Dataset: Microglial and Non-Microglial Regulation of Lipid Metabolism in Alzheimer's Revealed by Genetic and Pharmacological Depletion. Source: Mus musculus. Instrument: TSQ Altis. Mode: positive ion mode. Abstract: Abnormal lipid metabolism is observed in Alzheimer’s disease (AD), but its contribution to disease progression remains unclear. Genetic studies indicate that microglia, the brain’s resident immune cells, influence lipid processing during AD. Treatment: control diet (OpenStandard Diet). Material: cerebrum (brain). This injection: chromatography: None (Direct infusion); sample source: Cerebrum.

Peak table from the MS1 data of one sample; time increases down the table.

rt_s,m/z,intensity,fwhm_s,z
325,993.5,3.6e5,6,-
325,994.2,2.4e5,9,-
325,886.0,2.2e5,10,-
325,921.7,2.2e5,285,-
325,972.4,2.1e5,10,1
325,992.5,2.0e5,22,-
325,982.8,1.9e5,24,-
325,600.8,1.8e5,12,-
325,894.5,2.2e5,30,-
326,671.5,3.9e5,10,-
326,855.6,3.8e5,18,-
326,672.5,3.6e5,9,-
326,992.8,3.4e5,22,-
326,897.4,3.0e5,10,-
326,645.1,2.2e5,3,-
326,912.7,2.1e5,6,-
326,910.1,1.9e5,12,-
326,707.1,1.8e5,16,-
327,904.8,3.9e5,9,-
327,854.3,3.3e5,12,-
327,624.5,2.2e5,25,-
328,868.2,3.1e5,10,-
328,871.0,2.5e5,18,-
328,989.8,2.3e5,11,-
328,896.3,2.0e5,13,-
329,667.4,2.7e5,5,-
329,926.4,2.4e5,5,-
329,635.1,2.2e5,18,-
329,698.8,2.1e5,10,-
329,891.7,2.1e5,37,-
329,975.2,2.0e5,30,-
329,989.0,1.9e5,9,-
329,853.8,3.0e5,17,-
329,902.0,2.9e5,12,-
329,922.9,2.5e5,13,-
329,869.9,2.4e5,7,-
329,881.9,2.1e5,14,-
329,910.5,2.0e5,30,-
329,951.8,1.9e5,27,-
329,936.9,1.8e5,20,-
330,898.7,3.7e5,19,-
330,649.3,2.9e5,8,-
330,992.0,2.7e5,10,-
330,922.3,2.4e5,17,-
330,637.0,2.1e5,30,-
330,950.9,1.8e5,23,-
330,877.9,1.8e5,12,-
331,874.6,3.4e5,61,1
331,963.7,2.7e5,25,-
331,884.3,2.3e5,7,-
331,713.9,2.3e5,7,-
331,967.6,2.2e5,22,-
331,962.7,2.2e5,24,-
331,623.1,2.1e5,10,-
331,720.9,1.9e5,5,-
331,881.0,1.9e5,14,-
331,665.2,1.8e5,10,-
332,717.4,3.1e5,30,-
332,965.8,2.9e5,10,-
332,988.4,1.9e5,18,-
333,749.6,4.6e5,8,-
333,865.3,1.9e5,22,-
333,844.2,3.2e5,15,-
333,984.4,2.5e5,12,-
333,912.1,2.2e5,18,-
333,948.3,2.1e5,17,-
334,674.5,4.7e5,24,1
334,672.8,3.1e5,10,-
334,825.0,2.2e5,10,-
334,671.8,2.1e5,11,-
334,957.3,1.8e5,15,1
335,940.8,4.3e5,11,1
335,889.6,2.5e5,319,-
335,884.0,2.4e5,6,-
335,609.5,1.9e5,18,-
336,960.6,3.4e5,19,-
336,710.8,3.4e5,11,-
336,901.6,2.8e5,47,-
336,959.5,2.4e5,28,-
336,923.5,2.2e5,27,-
336,705.4,2.1e5,22,-
336,881.6,2.0e5,17,-
336,728.7,2.0e5,9,-
337,611.5,2.8e5,289,-
337,985.4,2.2e5,14,-
337,893.4,1.9e5,14,-
337,941.1,1.8e5,9,-
337,613.4,5.6e5,21,-
337,951.5,2.9e5,15,-
337,862.9,2.4e5,10,-
337,890.7,2.1e5,48,-
337,950.7,1.9e5,10,-
338,707.5,6.0e5,8,-
338,748.1,3.2e5,6,-
338,973.6,2.6e5,32,-
338,982.1,2.1e5,14,1
338,926.1,1.8e5,10,-
339,943.4,2.1e5,29,-
340,623.4,3.1e5,306,-
340,937.4,1.9e5,7,-
